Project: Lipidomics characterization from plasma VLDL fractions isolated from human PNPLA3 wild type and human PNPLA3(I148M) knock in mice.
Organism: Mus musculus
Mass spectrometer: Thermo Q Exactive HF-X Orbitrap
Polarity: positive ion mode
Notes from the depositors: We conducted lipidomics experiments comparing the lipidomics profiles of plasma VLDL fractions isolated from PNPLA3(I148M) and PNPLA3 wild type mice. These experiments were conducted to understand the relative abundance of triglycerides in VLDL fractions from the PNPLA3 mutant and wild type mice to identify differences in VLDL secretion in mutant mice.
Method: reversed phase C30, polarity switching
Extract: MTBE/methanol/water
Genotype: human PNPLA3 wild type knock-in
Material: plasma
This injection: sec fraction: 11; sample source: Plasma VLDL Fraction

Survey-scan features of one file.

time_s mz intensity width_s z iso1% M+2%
791 810.5974 2.3e5 5 - - -
791 416.7969 2.2e5 10 - - -
791 782.5711 2.0e5 9 - - -
791 665.5992 1.9e5 18 - - -
792 708.4948 3.5e5 10 - - -
792 785.6874 2.1e5 11 - - -
792 517.2568 1.5e5 76 - - -
792 710.6166 1.3e5 7 - - -
792 775.6965 1.3e5 4 - - -
793 786.6837 3.4e5 15 - - -
793 759.6726 3.2e5 14 - - -
793 770.6909 2.5e5 18 - - -
793 1021.8509 2.0e5 6 - - -
793 258.1561 1.6e5 76 - - -
793 309.1305 1.5e5 23 - - -
793 240.1530 1.4e5 43 - - -
794 705.6391 3.8e5 22 - - -
794 735.6381 2.9e5 13 - - -
794 257.1607 1.8e5 87 - - -
794 776.5562 1.7e5 6 - - -
794 323.1457 1.5e5 13 - - -
794 798.7214 1.5e5 8 - - -
794 227.1005 1.5e5 95 - - -
794 275.2775 1.4e5 66 - - -
795 254.1610 2.2e5 419 - - -
795 283.1875 1.6e5 76 - - -
795 307.2490 1.5e5 4 - - -
795 353.2294 1.3e5 10 - - -
795 256.0869 1.2e5 10 - - -
796 760.6680 3.5e5 19 - - -
796 814.7168 2.1e5 16 - - -
796 281.1722 1.8e5 229 - - -
796 833.5706 1.5e5 7 - - -
796 790.5897 1.5e5 141 - - -
797 204.1240 1.4e5 10 - - -
797 478.4814 1.2e5 12 - - -
797 659.6045 1.8e5 74 - - -
797 281.1221 1.7e5 70 - - -
797 267.1570 1.5e5 70 - - -
797 551.2408 1.2e5 10 - - -
797 327.2016 1.0e5 6 - - -
797 546.2859 1.0e5 25 - - -
798 744.6732 2.1e5 71 - - -
798 266.1965 1.7e5 8 - - -
799 211.1441 1.1e5 21 - - -
800 536.6136 1.9e5 9 - - -
800 714.6586 1.1e5 10 - - -
800 414.2699 1.1e5 51 - - -
801 405.1256 1.5e5 65 - - -
801 637.6251 1.4e5 96 - - -
801 689.6437 1.3e5 22 - - -
801 268.1023 1.2e5 5 - - -
802 1073.3081 1.9e5 5 1 85 -
802 1072.3101 1.6e5 6 - - -
802 297.1672 1.4e5 64 - - -
802 251.1254 1.3e5 62 - - -
802 329.0292 1.3e5 62 - - -
802 333.2398 1.3e5 47 - - -
802 645.4985 1.3e5 28 - - -
802 291.2537 1.1e5 4 - - -
802 341.2298 1.1e5 6 - - -
803 682.5414 3.7e5 7 1 44 -
803 216.1457 1.1e5 8 - - -
803 249.1463 1.0e5 16 - - -
805 237.1342 1.9e5 86 - - -
805 311.2558 1.6e5 68 - - -
805 343.0450 1.3e5 59 - - -
805 665.5995 1.5e5 19 - - -
805 266.2227 1.1e5 17 - - -
807 733.5490 2.5e5 9 - - -
807 668.6181 2.2e5 23 - - -
807 796.5855 1.3e5 5 - - -
807 337.1378 1.2e5 15 - - -
808 710.5611 2.4e5 8 - - -
808 339.2140 1.1e5 19 - - -
810 740.5783 1.1e5 7 - - -
811 306.0314 1.1e5 48 - - -
811 207.1493 1.0e5 20 - - -
812 767.6299 1.1e5 4 - - -
812 353.9362 1.0e5 9 - - -
812 227.2119 1.0e5 16 - - -
813 209.1649 1.1e5 36 - - -
813 266.1728 1.3e5 73 - - -
813 214.0500 1.3e5 24 - - -
813 218.1081 1.1e5 53 - - -
813 496.3850 1.1e5 18 - - -
813 243.0195 1.0e5 22 - - -
814 302.2337 1.4e5 49 - - -
814 392.2879 1.2e5 40 - - -
815 229.1047 1.3e5 68 - - -
815 476.3068 1.1e5 15 - - -
816 780.6362 2.8e5 14 1 59 -
816 224.9706 1.2e5 25 - - -
817 245.1721 1.8e5 60 - - -
817 293.2087 1.2e5 30 - - -
817 241.0697 1.1e5 26 - - -
818 393.3369 3.2e5 5 - - -
818 323.1457 1.4e5 47 - - -
818 226.0993 1.3e5 70 - - -
818 711.2146 1.2e5 4 - - -
818 331.0314 1.2e5 6 - - -
818 268.1022 1.0e5 15 - - -
819 550.5393 1.7e5 70 - - -
819 364.3057 1.1e5 19 - - -
819 263.1866 9.9e4 27 - - -
819 212.1396 9.9e4 7 - - -
820 220.9347 1.2e5 16 - - -
820 848.2727 1.1e5 4 - - -
821 266.1386 1.2e5 11 - - -
821 339.3734 1.1e5 11 - - -
821 216.1457 1.4e5 38 - - -
821 704.5222 1.2e5 11 - - -
821 309.1673 1.1e5 11 - - -
821 204.1241 1.0e5 42 - - -
822 207.0855 1.5e5 63 - - -
822 772.5866 1.4e5 9 - - -
823 335.2193 1.2e5 63 - - -
823 287.1828 1.2e5 24 - - -
823 595.5237 1.2e5 12 - - -
823 476.3070 1.1e5 9 - - -
824 478.4817 1.3e5 20 - - -
824 475.4630 1.0e5 8 - - -
825 731.6879 1.8e5 14 - - -
825 738.6481 1.3e5 19 - - -
825 305.0292 1.1e5 14 - - -
825 215.1756 1.1e5 16 - - -
825 770.6899 9.9e4 5 - - -
826 231.1350 1.2e5 41 - - -
827 294.2278 1.2e5 28 - - -
828 730.6862 2.9e5 17 - - -
828 801.7208 2.1e5 15 1 58 -
828 737.6449 1.5e5 12 - - -
828 338.2175 1.2e5 71 - - -
828 666.5855 2.3e5 13 - - -
828 344.0472 1.5e5 89 - - -
828 409.3720 1.2e5 18 - - -
828 393.3345 1.1e5 15 - - -
829 715.6675 4.0e5 16 1 48 -
829 658.5418 2.0e5 6 - - -
829 274.2015 1.5e5 75 - - -
829 204.1596 1.4e5 106 - - -
829 321.2400 1.1e5 10 - - -
829 629.5039 1.1e5 12 - - -
829 378.3213 1.0e5 24 - - -
829 591.5652 1.0e5 8 - - -
830 693.6877 3.5e5 16 1 51 -
830 266.1476 1.2e5 53 - - -
831 264.1813 1.0e5 4 - - -
831 770.6911 9.9e4 5 - - -
832 291.2538 1.3e5 41 - - -
832 271.1766 1.1e5 39 - - -
833 453.3983 1.7e5 102 - - -
833 429.3189 1.4e5 23 - - -
833 228.1169 1.3e5 53 - - -
833 277.2020 1.1e5 24 - - -
833 208.1333 1.1e5 17 - - -
833 335.2555 1.0e5 8 - - -
833 748.5216 1.0e5 10 - - -
834 245.1364 1.2e5 13 - - -
834 243.0194 1.0e5 20 - - -
835 836.6087 1.9e5 13 - - -
835 542.4269 1.3e5 36 - - -
835 263.1496 1.1e5 9 - - -
835 321.2038 1.0e5 21 - - -
836 356.9094 1.4e5 50 - - -
837 294.2278 1.0e5 5 - - -
837 689.6439 1.1e5 30 - - -
837 254.1693 1.0e5 11 - - -
838 372.2803 1.2e5 21 - - -
839 604.5514 1.5e5 13 - - -
839 497.4247 1.4e5 53 - - -
839 339.2141 1.3e5 49 - - -
839 203.1504 1.2e5 51 - - -
839 309.1674 1.2e5 14 - - -
839 345.0475 1.0e5 21 - - -
840 518.5147 1.6e5 26 - - -
841 279.1576 1.1e5 32 - - -
841 281.2337 1.0e5 5 - - -
841 241.0957 1.0e5 40 - - -
841 221.1013 1.0e5 24 - - -
844 248.0454 1.0e5 16 - - -
844 337.1607 1.0e5 6 - - -
845 268.1021 1.3e5 23 - - -
845 219.0860 1.2e5 40 - - -
846 782.5686 1.1e5 8 - - -
846 337.1380 1.1e5 22 - - -
847 576.5568 1.2e5 23 - - -
848 288.9219 2.4e5 227 - - -
848 266.2227 1.0e5 14 - - -
851 240.1707 1.2e5 55 - - -
851 295.2493 1.1e5 19 - - -
852 295.2129 1.4e5 95 - - -
852 241.0697 1.3e5 34 - - -
852 302.3054 1.3e5 23 - - -
853 343.2456 1.3e5 13 - - -
853 240.1809 1.3e5 61 - - -
854 333.2398 1.5e5 22 - - -
854 717.6142 1.2e5 35 - - -
854 476.3069 1.1e5 36 - - -
854 634.5411 3.9e5 7 1 38 -
854 215.1756 1.2e5 12 - - -
854 294.2279 1.1e5 20 - - -
854 248.0454 1.1e5 6 - - -
854 364.3056 1.0e5 17 - - -
855 546.2860 1.2e5 15 - - -
855 233.1536 1.2e5 24 - - -
856 302.2338 1.1e5 18 - - -
857 537.3956 3.4e5 10 1 29 -
857 532.4396 2.4e5 8 - - -
857 432.2384 1.1e5 15 - - -
857 209.1649 1.1e5 24 - - -
857 212.1759 1.0e5 14 - - -
858 220.9347 1.4e5 134 - - -
859 323.1455 1.2e5 4 - - -
859 264.1812 1.1e5 18 - - -
859 414.2699 1.1e5 10 - - -
859 249.1464 1.1e5 31 - - -
860 605.5988 1.4e5 24 - - -
861 559.5184 2.1e5 17 - - -
861 270.1560 1.0e5 19 - - -
862 246.2428 1.3e5 132 - - -
862 275.1171 1.3e5 16 - - -
862 629.5037 1.2e5 53 - - -
862 204.1344 1.1e5 10 - - -
862 208.1333 1.1e5 7 - - -
863 537.5361 3.0e5 16 1 45 -
863 321.2643 1.2e5 64 - - -
863 413.3237 1.0e5 9 - - -
864 730.6834 1.2e5 26 - - -
865 573.9006 1.9e5 11 - - -
865 245.1362 1.5e5 34 - - -
865 1146.3280 1.5e5 3 1 88 -
865 256.1908 1.3e5 26 - - -
865 343.2244 1.1e5 51 - - -
865 224.9718 1.0e5 12 - - -
866 245.9633 2.4e5 9 - - -
866 1096.9713 2.1e5 7 - - -
866 1098.9757 1.5e5 6 - - -
866 251.4589 1.3e5 7 - - -
866 293.2088 1.2e5 55 - - -
866 240.1900 1.2e5 41 - - -
866 216.1595 1.2e5 49 - - -
866 281.2336 1.1e5 14 - - -
867 1003.8419 4.5e5 11 1 60 -
867 1041.9294 3.1e5 7 - - -
867 1158.0131 2.7e5 9 1 68 -
867 469.3934 1.9e5 396 - - -
867 245.9713 1.8e5 7 - - -
867 999.8890 1.7e5 10 - - -
867 246.2141 1.7e5 6 - - -
867 1053.9278 1.6e5 5 - - -
867 330.0314 1.4e5 84 - - -
867 246.2220 1.3e5 8 - - -
867 227.2118 1.2e5 11 - - -
867 1052.9737 1.2e5 7 - - -
867 429.3189 1.2e5 20 - - -
867 340.3323 1.2e5 14 - - -
867 409.2552 1.2e5 11 - - -
868 744.2069 1.8e5 4 - - -
868 665.6000 1.6e5 32 - - -
868 512.3014 1.4e5 134 - - -
868 1113.9699 1.3e5 7 - - -
868 1112.9672 1.2e5 5 - - -
868 295.2492 1.1e5 15 - - -
869 1067.9448 2.3e5 8 - - -
869 218.1081 1.8e5 89 - - -
869 295.2244 1.3e5 62 - - -
869 1097.9746 1.2e5 5 - - -
869 998.8875 2.4e5 11 - - -
869 1008.9516 1.7e5 5 - - -
869 1007.9437 1.5e5 7 - - -
870 601.4724 1.4e5 31 - - -
870 372.2805 1.2e5 11 - - -
871 251.2230 1.3e5 39 - - -
871 494.4764 1.2e5 64 - - -
871 241.0957 1.2e5 11 - - -
871 268.1023 1.0e5 11 - - -
872 961.8915 1.6e5 9 1 77 -
872 233.1537 1.2e5 16 - - -
872 475.4628 1.1e5 24 - - -
873 235.1915 1.2e5 60 - - -
873 228.1169 1.2e5 27 - - -
874 335.2192 1.5e5 90 - - -
874 261.1962 1.2e5 9 - - -
874 254.1691 1.0e5 11 - - -
875 409.3720 1.2e5 9 - - -
876 768.5551 1.8e5 6 - - -
876 240.1809 1.4e5 92 - - -
876 305.0291 1.1e5 7 - - -
877 808.5839 1.1e5 7 - - -
877 243.0194 1.0e5 8 - - -
878 311.2559 1.0e5 4 - - -
880 267.1931 1.3e5 83 - - -
880 275.2775 1.1e5 23 - - -
880 520.3334 1.0e5 11 - - -
881 625.5773 1.6e5 11 - - -
881 313.1168 1.3e5 91 - - -
881 216.1457 1.3e5 56 - - -
881 475.4629 1.0e5 9 - - -
882 240.1707 1.1e5 11 - - -
883 560.5252 2.6e5 19 - - -
883 405.1257 1.5e5 142 - - -
883 277.2021 1.1e5 32 - - -
883 647.5591 3.0e5 11 - - -
883 684.5579 1.9e5 7 1 60 -
883 565.4809 1.2e5 8 - - -
883 476.3069 1.1e5 15 - - -
883 311.2559 1.0e5 4 - - -
884 256.0870 1.7e5 203 - - -
884 291.2537 1.3e5 36 - - -
884 248.0455 1.0e5 21 - - -
884 487.3612 1.0e5 6 - - -
885 338.2175 1.5e5 191 - - -
885 302.3054 1.3e5 19 - - -
885 271.1765 1.2e5 27 - - -
885 216.1595 1.1e5 39 - - -
886 251.1255 1.4e5 64 - - -
886 207.1494 1.0e5 4 - - -
886 278.1603 1.0e5 6 - - -
887 215.1755 1.2e5 20 - - -
887 221.1013 1.1e5 11 - - -
887 241.0697 1.1e5 20 - - -
887 365.1924 1.0e5 16 - - -
888 293.2699 1.5e5 154 - - -
889 557.4462 1.7e5 190 - - -
889 251.2231 1.1e5 12 - - -
890 315.1226 1.8e5 270 - - -
890 503.4939 1.3e5 19 - - -
890 414.2699 1.1e5 26 - - -
890 339.0515 1.1e5 4 - - -
890 730.6831 1.0e5 11 - - -
891 744.5544 2.0e5 12 - - -
895 321.2038 1.1e5 13 - - -
896 228.1169 1.2e5 51 - - -
897 679.6354 1.4e5 82 - - -
897 381.3406 1.3e5 97 - - -
897 330.0313 1.2e5 21 - - -
897 561.5723 1.0e5 11 - - -
898 532.5305 1.6e5 27 - - -
898 659.5141 2.0e5 336 - - -
898 251.2231 1.3e5 45 - - -
898 826.2639 1.3e5 5 - - -
898 585.4776 1.2e5 32 - - -
899 242.0348 2.1e5 89 - - -
899 364.3057 1.6e5 39 - - -
899 224.9689 1.4e5 18 - - -
899 240.1531 1.4e5 112 - - -
899 293.2088 1.3e5 46 - - -
899 243.0194 1.3e5 10 - - -
899 496.3852 1.2e5 69 - - -
899 219.0860 1.2e5 32 - - -
899 238.1660 1.2e5 6 - - -
899 372.2805 1.2e5 40 - - -
899 341.2300 1.1e5 5 - - -
899 337.1382 1.0e5 12 - - -
900 811.2497 4.5e5 6 1 69 56
900 812.6169 3.9e5 12 1 70 -
900 829.2596 3.5e5 6 1 70 62
900 323.2191 1.6e5 175 - - -
900 313.1169 1.6e5 25 - - -
900 294.2278 1.1e5 55 - - -
900 248.1867 1.1e5 4 - - -
900 302.3054 1.1e5 28 - - -
901 252.1448 1.8e5 343 - - -
901 637.6250 1.3e5 62 - - -
901 564.5367 1.3e5 8 - - -
901 265.1774 1.1e5 17 - - -
901 256.1908 1.0e5 18 - - -
902 497.4248 1.7e5 128 - - -
902 629.5041 1.3e5 5 - - -
904 420.3321 1.4e5 155 - - -
905 233.1537 1.2e5 61 - - -
905 453.3983 1.6e5 113 - - -
905 323.1827 1.4e5 171 - - -
905 339.2141 1.2e5 34 - - -
907 1042.9298 1.1e5 9 - - -
907 340.3324 1.0e5 26 - - -
907 258.1562 1.4e5 35 - - -
907 245.1362 1.2e5 36 - - -
907 534.5447 1.1e5 8 - - -
907 313.9963 1.0e5 14 - - -
908 230.1752 1.1e5 50 - - -
909 660.5570 1.1e5 6 - - -
909 307.0315 1.0e5 7 - - -
910 267.1931 1.4e5 65 - - -
911 343.0450 1.1e5 12 - - -
912 279.1576 1.2e5 45 - - -
912 430.3645 1.0e5 12 - - -
913 266.1476 1.4e5 77 - - -
913 645.4986 1.1e5 18 - - -
913 266.2228 1.1e5 20 - - -
913 266.1385 1.0e5 12 - - -
914 668.6185 1.0e5 13 - - -
914 328.2846 1.0e5 6 - - -
915 333.2398 1.3e5 107 - - -
915 305.0292 1.3e5 15 - - -
918 243.0195 1.3e5 17 - - -
918 364.3057 1.1e5 20 - - -
918 306.0314 1.0e5 7 - - -
920 245.1721 1.6e5 204 - - -
